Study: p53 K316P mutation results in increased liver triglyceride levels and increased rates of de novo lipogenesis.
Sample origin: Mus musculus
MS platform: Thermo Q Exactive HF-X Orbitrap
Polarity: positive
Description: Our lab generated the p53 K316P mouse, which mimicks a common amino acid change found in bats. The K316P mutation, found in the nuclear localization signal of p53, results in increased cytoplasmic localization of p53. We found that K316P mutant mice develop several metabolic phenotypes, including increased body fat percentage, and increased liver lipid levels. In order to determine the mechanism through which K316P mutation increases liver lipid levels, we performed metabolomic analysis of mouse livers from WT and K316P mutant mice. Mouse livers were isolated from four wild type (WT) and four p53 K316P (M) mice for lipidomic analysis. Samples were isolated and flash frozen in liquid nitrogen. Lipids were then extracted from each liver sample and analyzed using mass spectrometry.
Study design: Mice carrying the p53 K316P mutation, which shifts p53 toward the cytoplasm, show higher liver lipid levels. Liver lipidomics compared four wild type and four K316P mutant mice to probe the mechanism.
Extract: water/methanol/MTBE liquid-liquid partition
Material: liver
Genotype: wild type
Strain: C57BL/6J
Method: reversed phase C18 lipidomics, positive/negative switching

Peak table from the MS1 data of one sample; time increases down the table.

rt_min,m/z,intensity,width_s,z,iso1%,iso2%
1.47,489.331,1.1e6,23,-,-,-
1.47,330.264,8.3e5,15,-,-,-
1.47,608.536,6.7e5,24,-,-,-
1.50,334.235,2.0e7,24,1,19,-
1.50,376.259,5.4e6,13,1,20,-
1.50,505.361,4.4e6,28,1,31,-
1.50,319.274,1.6e6,7,-,-,-
1.50,459.249,1.4e6,10,1,24,-
1.50,463.365,1.2e6,13,1,26,54
1.50,537.387,1.1e6,23,1,30,-
1.50,281.138,1.0e6,13,-,-,-
1.50,290.269,6.7e5,22,-,-,-
1.50,218.689,5.8e5,32,-,-,-
1.50,495.379,5.8e5,37,-,-,-
1.50,551.403,5.6e5,22,1,43,-
1.52,295.227,4.5e6,18,1,20,-
1.52,312.253,3.0e6,21,1,20,-
1.52,523.351,2.6e6,21,1,39,-
1.52,432.238,2.5e6,15,1,30,-
1.52,276.232,2.1e6,21,1,25,-
1.52,516.332,2.1e6,14,1,34,-
1.52,474.285,1.3e6,13,1,28,-
1.52,514.316,1.3e6,14,1,29,-
1.52,460.269,1.0e6,9,1,26,-
1.52,322.235,9.0e5,19,-,-,-
1.52,324.251,7.5e5,15,-,-,-
1.54,291.243,3.0e6,10,1,21,-
1.54,491.345,1.9e6,25,-,-,-
1.54,508.380,1.8e6,24,-,-,-
1.54,502.316,1.7e6,14,1,37,-
1.54,259.206,1.4e6,40,-,-,-
1.54,483.379,1.4e6,27,1,39,-
1.54,488.300,7.1e5,14,-,-,-
1.54,480.329,6.3e5,23,-,-,-
1.54,318.261,6.1e5,17,-,-,-
1.54,509.395,5.6e5,22,-,-,-
1.55,437.193,1.7e7,15,1,26,5
1.55,549.387,1.4e6,26,-,-,-
1.55,308.198,9.8e5,18,-,-,-
1.60,292.225,7.1e6,24,1,20,-
1.60,252.232,5.0e6,16,1,18,-
1.60,306.183,1.9e6,16,-,-,-
1.60,289.227,1.6e6,13,1,20,-
1.60,235.205,1.5e6,23,1,18,-
1.60,217.195,1.1e6,21,-,-,-
1.60,481.364,9.2e5,30,-,-,-
1.60,497.395,7.4e5,21,-,-,-
1.62,268.227,1.0e7,16,1,19,-
1.62,251.200,6.3e6,15,1,20,-
1.62,354.240,3.0e6,18,1,23,9
1.62,521.393,1.4e6,27,-,-,-
1.62,320.277,1.2e6,20,-,-,-
1.64,338.266,3.3e7,18,1,20,-
1.64,290.209,1.4e7,16,1,16,-
1.64,519.377,1.6e6,30,1,34,-
1.64,233.190,1.4e6,18,1,20,-
1.64,382.295,6.7e5,8,-,-,-
1.66,314.269,2.3e6,21,1,21,-
1.66,494.345,1.2e6,23,-,-,-
1.66,329.220,1.1e6,16,1,25,-
1.66,491.382,9.2e5,25,-,-,-
1.66,205.195,9.0e5,18,-,-,-
1.66,247.206,8.6e5,30,-,-,-
1.66,409.175,8.2e5,14,-,-,-
1.66,274.235,6.5e5,18,-,-,-
1.66,477.367,6.2e5,27,-,-,-
1.69,387.193,3.8e6,15,1,26,-
1.69,316.284,1.8e6,17,1,22,-
1.69,223.206,1.5e6,15,1,18,-
1.69,331.130,1.4e6,14,-,-,-
1.69,453.368,1.1e6,23,1,33,-
1.69,533.393,1.1e6,32,-,-,-
1.69,481.400,6.8e5,27,-,-,-
1.71,517.361,1.2e6,50,-,-,-
1.71,435.358,6.5e5,31,-,-,-
1.71,440.337,6.0e5,44,-,-,-
1.73,278.248,9.1e6,21,-,-,-
1.73,298.274,8.2e6,19,1,19,-
1.73,254.248,1.5e6,23,-,-,-
1.73,322.293,1.5e6,17,-,-,-
1.73,281.247,1.4e6,20,1,18,-
1.73,266.248,1.4e6,19,-,-,-
1.73,341.305,1.3e6,19,-,-,-
1.73,506.345,6.5e5,24,-,-,-
1.73,215.179,6.1e5,19,-,-,-
1.75,507.377,6.7e6,23,-,-,-
1.75,447.319,7.5e5,31,1,33,-
1.77,467.384,2.4e6,24,1,40,-
1.77,306.240,1.5e6,19,-,-,-
1.77,508.361,1.4e6,28,-,-,-
1.77,253.252,1.3e6,17,-,-,-
1.77,485.395,1.3e6,21,1,32,-
1.77,299.258,7.7e5,19,-,-,-
1.77,414.373,6.5e5,18,-,-,-
1.77,221.117,5.6e5,15,-,-,-
1.79,316.225,1.6e7,19,1,21,-
1.79,294.243,1.2e7,32,1,20,-
1.79,277.216,1.1e7,36,1,20,-
1.79,230.248,2.9e6,14,1,15,-
1.79,265.216,1.5e6,19,1,20,-
